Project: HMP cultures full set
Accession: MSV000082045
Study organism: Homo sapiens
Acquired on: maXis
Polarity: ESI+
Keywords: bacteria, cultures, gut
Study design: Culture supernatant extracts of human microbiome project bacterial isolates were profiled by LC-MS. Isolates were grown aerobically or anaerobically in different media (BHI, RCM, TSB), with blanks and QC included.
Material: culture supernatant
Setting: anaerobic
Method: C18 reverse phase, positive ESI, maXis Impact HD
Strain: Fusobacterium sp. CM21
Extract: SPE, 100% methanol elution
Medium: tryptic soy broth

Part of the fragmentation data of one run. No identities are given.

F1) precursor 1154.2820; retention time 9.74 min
**large (50-100%)** 1151.2820 1152.2838 1154.2848
**medium (10-50%)** 223.0639 225.0414 299.0630 355.0691 373.0973
**small (0-10%)** 226.0440 285.0082 356.0745 357.0668 371.0997 372.1007

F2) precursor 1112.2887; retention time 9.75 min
**large (50-100%)** 239.0942 299.0614 355.0700 429.0888
**medium (10-50%)** 149.0460 167.0551 221.0854 225.0428 281.0533 300.0652 356.0705 359.0281 430.0878 503.1091

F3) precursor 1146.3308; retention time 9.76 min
**large (50-100%)** 299.0607 355.0698 371.1011
**medium (10-50%)** 223.0633 225.0434 281.0508 285.0098 300.0645 341.0179 356.0703 359.0296 372.1024 429.0893 445.1215

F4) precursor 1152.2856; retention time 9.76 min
**large (50-100%)** 1152.2849
**medium (10-50%)** 225.0433 281.0511 285.0094 299.0647 300.0625 355.0703 356.0711 357.0683 359.0300 371.1016 372.1025 373.0996 445.1178

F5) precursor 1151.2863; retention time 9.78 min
**large (50-100%)** 355.0708 371.1013 1151.2844
**medium (10-50%)** 225.0439 299.0623 356.0714 357.0690 359.0280 372.1037 373.0986 429.0906 445.1199 446.1242 447.1194

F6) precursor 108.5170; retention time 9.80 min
**large (50-100%)** 87.0037 92.0482

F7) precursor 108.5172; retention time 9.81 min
**large (50-100%)** 79.6915 96.0111 97.5118 98.5107

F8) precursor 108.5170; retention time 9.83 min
**large (50-100%)** 83.9981 98.9483

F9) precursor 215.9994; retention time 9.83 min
**large (50-100%)** 87.9764 173.9866
**medium (10-50%)** 90.9789 151.9352 162.0993
**small (0-10%)** 122.0818 133.0899 153.9316 175.0850 200.0875 201.1132

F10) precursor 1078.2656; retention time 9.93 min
**large (50-100%)** 1078.2682
**medium (10-50%)** 299.0595 355.0742 356.0768 357.0670 371.1021
**small (0-10%)** 207.0319 300.0634 372.0969 373.1022 429.0852 431.0869 505.0993 1074.3724

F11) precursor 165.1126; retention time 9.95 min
**large (50-100%)** 165.1113
**medium (10-50%)** 83.0589 124.0861 125.0835 148.0879
**small (0-10%)** 81.0702 107.0606 108.0624 108.0784 122.0862 123.0894 126.0878 147.0919 150.1012

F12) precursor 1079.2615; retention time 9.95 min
**large (50-100%)** 1077.2596 1079.2629
**medium (10-50%)** 225.0451
**small (0-10%)** 101.0721 239.0938 285.0120 356.0735 357.0669 359.0240 371.1036 374.1044 445.1152 446.1265 447.1138

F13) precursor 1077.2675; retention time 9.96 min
**large (50-100%)** 1077.2621
**medium (10-50%)** 355.0706 371.1035 373.0904
**small (0-10%)** 167.0568 225.0428 267.0001 299.0621 300.0639 301.0583 356.0731 372.1005 445.1125 447.1281

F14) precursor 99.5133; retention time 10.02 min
**large (50-100%)** 97.0106
**medium (10-50%)** 87.0050 88.0051 98.0078
**small (0-10%)** 77.9996 79.0002 79.9983 83.9964 89.0033 92.9475 93.0014 96.0114

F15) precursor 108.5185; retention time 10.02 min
**large (50-100%)** 87.0046
**medium (10-50%)** 77.9997 86.0074 96.0095
**small (0-10%)** 88.0085 95.0123 97.0088 98.0172 99.9487 105.0173 106.0156

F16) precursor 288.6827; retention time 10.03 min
**large (50-100%)** 110.0723 116.0707 284.8844
**medium (10-50%)** 86.0992 178.1310 223.1606 226.8986 244.8894 248.8703 251.1558 264.8836 266.8757 282.8906 286.8913
